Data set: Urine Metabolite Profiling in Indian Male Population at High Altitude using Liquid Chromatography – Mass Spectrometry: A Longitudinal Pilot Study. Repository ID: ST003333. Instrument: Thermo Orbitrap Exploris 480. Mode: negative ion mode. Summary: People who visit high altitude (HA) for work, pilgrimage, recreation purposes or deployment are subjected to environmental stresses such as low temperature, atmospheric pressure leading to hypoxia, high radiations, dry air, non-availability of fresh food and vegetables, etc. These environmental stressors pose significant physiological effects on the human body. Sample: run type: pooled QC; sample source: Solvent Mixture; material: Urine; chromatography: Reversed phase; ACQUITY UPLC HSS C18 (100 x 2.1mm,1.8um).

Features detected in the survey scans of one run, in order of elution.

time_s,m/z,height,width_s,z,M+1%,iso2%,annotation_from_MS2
310,425.0102,3.1e7,9,1,19,11,C16H13N2O8S2-
311,260.0224,8.4e7,5,1,9,4,C9H10NO6S-
312,305.0325,3.2e7,4,1,15,-,
312,505.2284,2.1e7,4,-,-,-,
313,159.0656,3.1e7,3,-,-,-,
314,476.1113,3.3e8,7,1,23,5,
314,635.2069,5.8e7,4,1,31,8,
314,203.0012,3.3e7,8,-,-,-,
314,371.0967,3.1e7,8,1,18,-,
315,263.1026,2.7e9,6,1,15,1,C13H16N2O4 [M-H]-
315,527.2125,1.2e9,5,1,29,5,C26H31N4O8-
315,145.0614,1.2e8,6,1,6,2,C5H9N2O3-
316,303.0168,2.3e8,4,1,11,5,
316,215.0010,4.8e7,8,1,10,-,
316,223.0602,2.4e7,4,-,-,-,
317,415.1229,3.2e7,4,1,17,-,
317,623.2070,2.3e7,5,1,34,-,
317,359.0968,2.3e7,4,1,10,-,
318,159.0657,1.3e8,5,1,7,-,
318,289.0376,3.8e7,4,1,13,-,
319,178.0503,1.8e8,6,1,0,-,C9H8NO3-
319,377.1437,2.0e7,6,1,19,-,
321,261.0870,6.0e7,5,1,15,-,C13H13N2O4-
321,242.9958,4.8e7,6,1,10,4,C9H7O6S-
321,203.0917,2.6e7,5,-,-,-,
323,275.0220,2.7e8,6,1,11,5,Dihydro-ferulic acid sulfate; C10H12O7S [M-H]-
323,258.9908,1.9e8,5,1,9,5,C9H7O7S-
323,341.0863,3.0e7,5,1,17,-,
324,241.1184,6.7e8,5,1,12,1,C11H17N2O4-
324,483.2442,4.9e7,4,1,19,-,
324,517.1477,3.1e7,5,1,18,-,
324,454.1272,2.4e7,5,1,21,-,
326,401.1800,2.3e7,6,1,19,-,
326,599.2438,2.0e7,4,1,24,-,
326,401.1436,2.0e7,16,1,24,-,
327,259.1177,5.9e7,5,1,14,-,C12H19O6-
327,357.1177,4.5e7,4,1,15,-,C16H21O9-
327,215.0916,3.2e7,6,1,11,-,
327,263.0220,2.1e7,5,1,8,-,
328,289.0013,4.0e7,6,1,11,4,C10H9O8S-
330,273.0064,8.6e8,5,1,11,4,C10H9O7S-
330,193.0498,4.5e7,5,1,12,-,
331,245.0115,2.3e8,6,1,10,4,C9H9O6S-
331,355.1020,1.5e8,5,1,19,2,C16H19O9-
331,711.2116,3.3e7,4,1,36,-,C32H39O18-
331,299.0761,2.9e7,5,1,13,-,
331,175.0241,2.3e7,6,1,5,-,
332,371.0968,3.6e7,5,1,18,-,
332,673.1784,2.1e7,6,1,38,-,
333,399.1644,1.8e8,5,1,21,3,
333,233.0116,7.8e7,5,1,9,4,C8H9O6S-
334,171.0656,1.0e8,5,1,10,-,
334,603.1731,6.7e7,5,1,28,-,
334,359.1333,4.1e7,7,1,22,2,C16H23O9-
335,201.1125,4.5e7,4,1,12,-,C10H17O4-
335,369.0812,3.9e7,9,1,16,-,
335,192.0659,3.3e7,6,1,10,-,
335,349.1126,2.2e7,5,1,16,-,
336,273.0904,2.8e7,5,1,14,5,
337,203.0012,1.1e9,8,1,8,4,C7H7O5S-
337,443.1904,2.4e7,5,1,26,-,
338,250.0711,1.0e8,5,1,15,-,
338,385.1124,2.6e7,6,1,23,-,C17H21O10-
340,371.0968,4.6e7,5,1,17,-,
342,377.1437,1.7e8,5,1,18,2,C16H25O10-
342,172.0972,3.4e7,5,1,8,-,
342,241.1184,3.3e7,4,-,-,-,
342,357.1176,2.1e7,5,1,23,-,
342,581.1524,2.0e7,5,1,27,-,
343,295.1288,5.1e7,4,1,18,-,C14H19N2O5-
344,287.0220,2.8e8,5,1,12,4,C11H11O7S-
344,302.1134,1.2e8,5,1,17,2,C15H16N3O4-
344,259.1176,4.3e7,5,1,13,-,C12H19O6-
344,217.1072,2.6e7,5,1,12,-,
345,153.0188,8.3e7,10,1,8,-,
345,403.1592,8.1e7,7,1,19,2,C18H27O10-
345,401.1800,4.0e7,5,1,19,-,C19H29O9-
345,242.9958,2.0e7,5,-,-,-,
346,212.0014,1.2e8,8,-,-,-,
346,417.1385,2.3e7,7,1,23,-,
347,208.0607,1.2e8,4,1,11,-,
347,151.0396,2.6e7,4,1,11,-,
347,107.0500,2.0e7,4,-,-,-,
348,263.0220,1.2e8,5,1,9,4,C9H11O7S-
348,399.0916,2.0e7,5,-,-,-,
349,243.1340,1.8e8,5,1,12,-,
349,359.1333,9.2e7,5,1,19,2,C16H23O9-
349,257.0478,2.8e7,5,1,14,-,
350,371.1331,4.4e7,6,1,20,3,C17H23O9-
353,201.1125,3.9e8,5,1,11,1,C10H17O4-
353,182.0815,2.4e7,5,1,10,-,
353,192.0659,2.3e7,5,1,13,-,
353,361.1489,2.1e7,7,1,18,-,
354,259.1176,9.4e7,5,1,13,-,C12H19O6-
354,259.0271,3.6e7,6,1,12,7,
355,371.0968,4.5e7,8,1,16,2,
355,341.1227,4.2e7,5,1,16,-,C16H21O8-
355,187.0063,3.1e7,5,1,7,5,
355,443.1905,3.0e7,5,1,34,-,
355,335.1335,2.1e7,6,1,17,-,
